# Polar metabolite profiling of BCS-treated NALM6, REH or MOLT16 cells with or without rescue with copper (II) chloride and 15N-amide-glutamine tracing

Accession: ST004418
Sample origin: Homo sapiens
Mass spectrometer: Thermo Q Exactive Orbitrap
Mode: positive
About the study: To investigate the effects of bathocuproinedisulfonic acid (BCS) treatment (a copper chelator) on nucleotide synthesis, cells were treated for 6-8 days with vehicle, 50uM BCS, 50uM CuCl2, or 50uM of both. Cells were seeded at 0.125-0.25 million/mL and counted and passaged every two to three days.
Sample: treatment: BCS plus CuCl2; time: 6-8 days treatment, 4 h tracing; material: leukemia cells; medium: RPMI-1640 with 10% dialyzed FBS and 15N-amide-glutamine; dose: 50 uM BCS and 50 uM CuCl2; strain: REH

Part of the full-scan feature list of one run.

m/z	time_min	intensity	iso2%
100.112	9.58	5.4e5	-
392.100	9.58	2.1e5	-
433.330	9.58	2.1e5	-
170.044	9.58	2.0e5	-
158.165	9.58	1.9e5	-
122.071	9.58	1.9e5	-
192.025	9.58	1.8e5	-
130.089	9.60	4.3e5	-
145.069	9.60	2.3e5	-
153.071	9.60	2.1e5	-
240.108	9.60	1.8e5	-
132.057	9.60	1.7e5	-
333.176	9.60	1.4e5	-
103.063	9.60	1.2e5	-
148.052	9.63	7.5e5	-
538.136	9.63	5.8e5	-
148.110	9.63	5.1e5	-
368.089	9.63	4.4e5	-
148.050	9.63	3.9e5	-
86.096	9.63	3.3e5	-
317.081	9.63	2.7e5	-
107.066	9.63	2.6e5	-
179.064	9.63	2.3e5	-
327.007	9.63	1.5e5	-
370.144	9.63	1.3e5	-
129.102	9.63	1.1e5	-
98.984	9.65	6.4e5	-
295.112	9.65	4.4e5	-
198.052	9.65	3.5e5	-
219.097	9.65	3.4e5	-
181.097	9.65	3.1e5	-
170.097	9.65	2.4e5	-
446.068	9.65	2.0e5	-
213.160	9.65	1.7e5	-
263.049	9.65	1.6e5	-
102.128	9.65	1.3e5	-
110.057	9.68	9.4e5	-
96.044	9.68	8.0e5	-
516.153	9.68	6.0e5	-
156.042	9.68	3.8e5	-
389.120	9.68	3.7e5	-
604.061	9.68	2.9e5	-
238.045	9.68	2.8e5	-
89.055	9.68	2.1e5	-
264.047	9.68	2.1e5	-
380.166	9.68	1.8e5	-
346.061	9.68	1.7e5	-
79.043	9.68	1.7e5	-
329.004	9.68	1.6e5	-
113.071	9.68	1.5e5	-
81.045	9.68	1.2e5	-
88.076	9.70	7.6e5	-
242.126	9.70	1.9e5	-
166.026	9.70	1.6e5	-
71.073	9.70	1.2e5	-
222.029	9.72	4.5e5	-
126.055	9.72	3.9e5	-
237.108	9.72	3.6e5	-
252.087	9.72	2.5e5	-
173.202	9.72	2.5e5	-
247.139	9.72	2.2e5	-
184.054	9.72	2.2e5	-
115.039	9.72	2.0e5	-
403.133	9.72	1.9e5	-
251.185	9.72	1.5e5	-
184.140	9.75	5.6e5	-
265.111	9.75	5.5e5	-
584.145	9.75	3.0e5	-
340.026	9.75	2.6e5	-
146.165	9.75	2.4e5	-
298.095	9.75	1.9e5	-
461.358	9.75	1.9e5	-
300.090	9.75	1.7e5	-
710.114	9.77	6.9e5	-
88.039	9.77	4.8e5	-
184.086	9.77	4.6e5	-
345.104	9.77	3.8e5	-
410.072	9.77	1.5e5	-
186.053	9.77	9.8e4	-
138.092	9.77	8.4e4	-
75.100	9.77	8.1e4	-
350.070	9.80	8.8e5	-
837.141	9.80	3.2e5	-
195.123	9.80	2.7e5	-
691.133	9.80	2.4e5	-
136.112	9.80	2.4e5	-
150.128	9.80	1.9e5	-
184.089	9.80	1.8e5	-
270.053	9.80	1.7e5	-
285.118	9.80	1.4e5	-
76.459	9.80	1.1e5	-
280.102	9.82	6.8e5	-
136.061	9.82	6.7e5	-
176.103	9.82	6.7e5	-
184.088	9.82	3.3e5	-
164.081	9.82	2.2e5	-
199.145	9.82	2.0e5	-
315.173	9.82	1.4e5	-
405.197	9.82	1.2e5	-
407.080	9.82	1.1e5	-
159.077	9.84	6.6e5	-
158.097	9.84	2.7e5	-
309.078	9.84	1.6e5	-
311.050	9.84	1.4e5	-
88.039	9.87	7.3e5	-
419.314	9.87	4.6e5	-
530.055	9.87	2.7e5	-
92.047	9.87	2.1e5	-
309.226	9.87	1.4e5	-
244.081	9.87	1.2e5	-
128.071	9.87	8.9e4	-
437.091	9.89	5.1e5	-
234.097	9.89	2.9e5	-
116.034	9.89	2.9e5	-
272.999	9.89	2.6e5	-
188.103	9.89	2.6e5	-
177.033	9.89	2.0e5	-
505.368	9.89	1.9e5	-
129.066	9.89	1.8e5	-
203.103	9.89	1.6e5	-
433.090	9.89	1.5e5	-
323.079	9.89	1.4e5	-
716.153	9.89	1.2e5	-
295.084	9.89	1.2e5	-
229.957	9.89	1.1e5	-
202.181	9.89	1.1e5	-
216.087	9.92	3.7e5	-
376.097	9.92	3.7e5	-
279.081	9.92	3.1e5	-
336.139	9.92	2.7e5	-
126.266	9.92	2.2e5	-
340.987	9.92	2.0e5	-
270.102	9.92	1.8e5	-
560.076	9.92	1.7e5	-
227.066	9.92	1.5e5	-
430.090	9.92	1.3e5	-
147.092	9.92	1.3e5	-
184.056	9.92	1.1e5	-
442.037	9.92	9.1e4	-
981.139	9.94	5.8e5	-
454.119	9.94	5.0e5	-
166.061	9.94	4.9e5	-
376.025	9.94	4.0e5	-
315.079	9.94	3.7e5	-
543.027	9.94	3.5e5	-
413.064	9.94	2.6e5	-
382.144	9.94	2.2e5	-
184.142	9.94	1.8e5	-
312.114	9.94	1.5e5	-
504.775	9.94	1.5e5	-
398.080	9.94	1.2e5	-
243.060	9.94	1.2e5	-
191.045	9.94	1.1e5	-
113.023	9.94	9.5e4	-
420.084	9.97	2.5e5	-
72.044	9.97	2.1e5	-
345.033	9.97	1.8e5	-
123.100	9.97	1.4e5	-
250.998	9.97	1.4e5	-
195.003	9.99	7.4e5	-
140.011	9.99	5.3e5	-
649.092	9.99	4.7e5	-
189.197	9.99	2.0e5	-
198.077	9.99	1.8e5	-
444.379	9.99	1.8e5	-
677.077	9.99	1.7e5	-
953.147	9.99	1.7e5	-
190.048	9.99	1.4e5	-
136.040	9.99	1.2e5	-
475.048	9.99	1.2e5	-
155.082	9.99	1.1e5	-
463.088	9.99	1.1e5	-
243.050	9.99	8.4e4	-
102.091	9.99	8.2e4	-
322.088	10.01	8.6e5	-
214.071	10.01	6.3e5	-
602.156	10.01	4.9e5	-
180.066	10.01	4.6e5	-
397.069	10.01	4.1e5	-
292.113	10.01	4.1e5	-
154.050	10.01	2.0e5	-
187.024	10.01	1.8e5	-
245.065	10.01	1.3e5	-
181.061	10.01	1.1e5	-
166.062	10.04	8.9e5	-
122.097	10.04	8.6e5	-
162.055	10.04	7.3e5	-
321.044	10.04	5.3e5	-
489.115	10.04	3.7e5	35
277.054	10.04	2.9e5	-
276.090	10.04	2.7e5	-
431.074	10.04	2.3e5	-
277.150	10.04	1.8e5	-
369.052	10.04	1.3e5	-
256.105	10.04	9.9e4	-
499.063	10.06	6.2e5	-
74.024	10.06	2.8e5	-
350.088	10.06	2.2e5	-
441.059	10.06	1.8e5	-
130.159	10.06	1.7e5	-
461.065	10.06	1.4e5	-
271.103	10.06	1.3e5	-
480.080	10.06	1.3e5	-
178.123	10.06	1.2e5	-
166.014	10.09	7.9e5	-
341.063	10.09	4.5e5	-
461.077	10.09	1.2e5	-
198.149	10.09	1.2e5	-
321.053	10.11	3.9e5	-
285.093	10.11	2.2e5	-
273.119	10.11	1.9e5	-
329.004	10.11	9.9e4	-
457.303	10.11	8.4e4	-
158.154	10.14	8.1e5	-
227.184	10.14	1.8e5	-
316.054	10.14	1.6e5	-
270.044	10.14	1.6e5	-
229.081	10.14	1.6e5	-
90.091	10.14	1.4e5	-
143.034	10.14	1.3e5	-
175.072	10.14	1.2e5	-
391.134	10.16	2.9e5	-
774.144	10.16	2.6e5	-
775.143	10.16	2.5e5	-
289.102	10.16	2.1e5	-
773.147	10.16	1.6e5	-
177.087	10.18	6.4e5	-
259.092	10.18	3.5e5	-
238.092	10.18	3.0e5	-
625.112	10.18	2.5e5	-
197.092	10.18	1.7e5	-
198.186	10.18	1.4e5	-
102.128	10.18	1.3e5	-
422.035	10.18	1.3e5	-
205.090	10.18	1.1e5	-
965.094	10.18	1.1e5	-
631.065	10.21	6.3e5	-
310.112	10.21	5.3e5	-
276.118	10.21	2.3e5	-
487.141	10.21	1.8e5	-
73.028	10.21	1.4e5	-
438.136	10.21	1.1e5	-
305.097	10.23	7.6e5	-
72.044	10.23	7.5e5	-
74.024	10.23	5.2e5	-
139.052	10.23	5.1e5	-
384.093	10.23	4.6e5	-
352.099	10.23	3.9e5	-
213.099	10.23	3.1e5	-
626.109	10.23	3.1e5	-
431.092	10.23	3.0e5	-
630.068	10.23	2.8e5	-
627.107	10.23	2.4e5	-
192.087	10.23	2.2e5	-
347.107	10.23	1.9e5	-
406.005	10.23	1.7e5	-
335.057	10.23	1.6e5	-
163.133	10.23	1.5e5	-
89.071	10.23	1.0e5	-
320.060	10.26	8.3e5	-
138.055	10.26	6.9e5	-
187.073	10.26	4.7e5	-
449.104	10.26	3.5e5	-
385.069	10.26	2.8e5	-
131.118	10.26	2.5e5	-
292.102	10.26	2.0e5	-
335.107	10.26	1.9e5	-
137.071	10.26	1.8e5	-
130.045	10.26	1.7e5	-
103.039	10.26	1.7e5	-
460.203	10.26	1.7e5	-
380.118	10.26	1.7e5	-
760.578	10.26	1.4e5	-
359.107	10.26	1.3e5	-
148.013	10.26	9.2e4	-
254.087	10.28	4.2e5	-
129.018	10.28	3.7e5	-
235.056	10.28	3.2e5	-
366.083	10.28	2.6e5	-
299.086	10.28	1.9e5	-
150.027	10.28	1.3e5	-
311.107	10.28	1.2e5	-
146.045	10.31	8.7e5	-
429.058	10.31	6.1e5	-
365.117	10.31	6.0e5	-
132.029	10.31	5.6e5	-
248.076	10.31	4.7e5	-
356.129	10.31	4.6e5	-
309.092	10.31	4.2e5	-
323.107	10.31	3.9e5	-
301.065	10.31	3.4e5	-
277.115	10.31	3.3e5	-
447.070	10.31	3.2e5	-
225.080	10.31	2.7e5	-
469.129	10.31	2.5e5	-
425.053	10.31	2.5e5	-
289.066	10.31	2.5e5	-
200.056	10.31	2.5e5	-
255.008	10.31	2.5e5	-
426.123	10.31	2.4e5	-
126.019	10.31	2.4e5	-
197.056	10.31	2.2e5	-
256.030	10.31	2.0e5	-
215.055	10.31	1.9e5	-
127.050	10.31	1.7e5	-
420.097	10.31	1.7e5	-
410.128	10.31	1.5e5	-
452.103	10.31	1.4e5	-
184.008	10.31	1.3e5	-
221.077	10.33	9.4e5	-
266.086	10.33	9.0e5	-
128.034	10.33	8.4e5	-
415.079	10.33	7.6e5	-
157.013	10.33	6.4e5	-
365.068	10.33	5.9e5	-
209.077	10.33	5.8e5	-
175.024	10.33	4.9e5	-
215.067	10.33	4.4e5	-
287.086	10.33	3.6e5	-
274.055	10.33	3.2e5	-
286.055	10.33	3.0e5	-
85.028	10.33	2.7e5	-
231.061	10.33	2.7e5	-
577.089	10.33	2.7e5	-
463.119	10.33	2.6e5	-
433.108	10.33	2.3e5	-
100.039	10.33	1.8e5	-
419.093	10.33	1.7e5	-
245.065	10.33	1.6e5	-
194.118	10.33	1.5e5	-
348.091	10.33	1.5e5	-
467.009	10.33	1.4e5	-
396.112	10.33	1.3e5	-
393.113	10.33	1.3e5	-
420.318	10.33	1.3e5	-
190.108	10.33	1.2e5	-
325.075	10.33	1.2e5	-
304.065	10.35	8.7e5	-
451.119	10.35	8.5e5	-
351.102	10.35	6.6e5	-
308.097	10.35	6.4e5	-
360.112	10.35	5.0e5	-
451.049	10.35	5.0e5	-
239.139	10.35	3.2e5	-
757.082	10.35	2.5e5	-
312.091	10.35	2.4e5	-
405.113	10.35	2.3e5	-
216.050	10.35	2.3e5	-
193.035	10.35	2.2e5	-
249.000	10.35	2.2e5	-
249.071	10.35	2.2e5	-
144.029	10.35	2.0e5	-
263.075	10.35	1.8e5	-
378.102	10.35	1.8e5	-
214.033	10.35	1.6e5	-
307.065	10.35	1.5e5	-
118.050	10.35	1.3e5	-
390.102	10.35	1.1e5	-
112.039	10.38	6.0e5	-
215.016	10.38	5.9e5	-
433.038	10.38	5.3e5	-
351.041	10.38	4.7e5	-
234.060	10.38	4.7e5	-
265.102	10.38	3.9e5	-
232.042	10.38	3.3e5	-
305.049	10.38	3.3e5	-
211.045	10.38	3.0e5	-
236.124	10.38	3.0e5	-
376.097	10.38	2.9e5	-
491.090	10.38	2.9e5	-
259.055	10.38	2.9e5	-
147.029	10.38	2.5e5	-
379.097	10.38	2.4e5	-
113.023	10.38	2.4e5	-
323.060	10.38	1.9e5	-
380.098	10.38	1.8e5	-
473.031	10.38	1.8e5	-
272.076	10.38	1.8e5	-
275.076	10.38	1.8e5	-
406.096	10.38	1.7e5	-
436.107	10.38	1.6e5	-
229.022	10.38	1.5e5	-
197.045	10.38	1.5e5	-
139.040	10.38	1.4e5	-
281.097	10.38	1.4e5	-
124.039	10.38	1.3e5	-
209.049	10.38	1.1e5	-
171.113	10.40	8.9e5	-
324.091	10.40	8.5e5	-
338.118	10.40	7.8e5	-
88.076	10.40	7.5e5	-
235.092	10.40	5.1e5	-
285.071	10.40	4.7e5	-
173.056	10.40	4.5e5	-
344.057	10.40	4.3e5	-
225.072	10.40	4.2e5	-
354.102	10.40	4.2e5	-
277.066	10.40	2.6e5	-
353.106	10.40	2.4e5	-
292.065	10.40	2.3e5	-
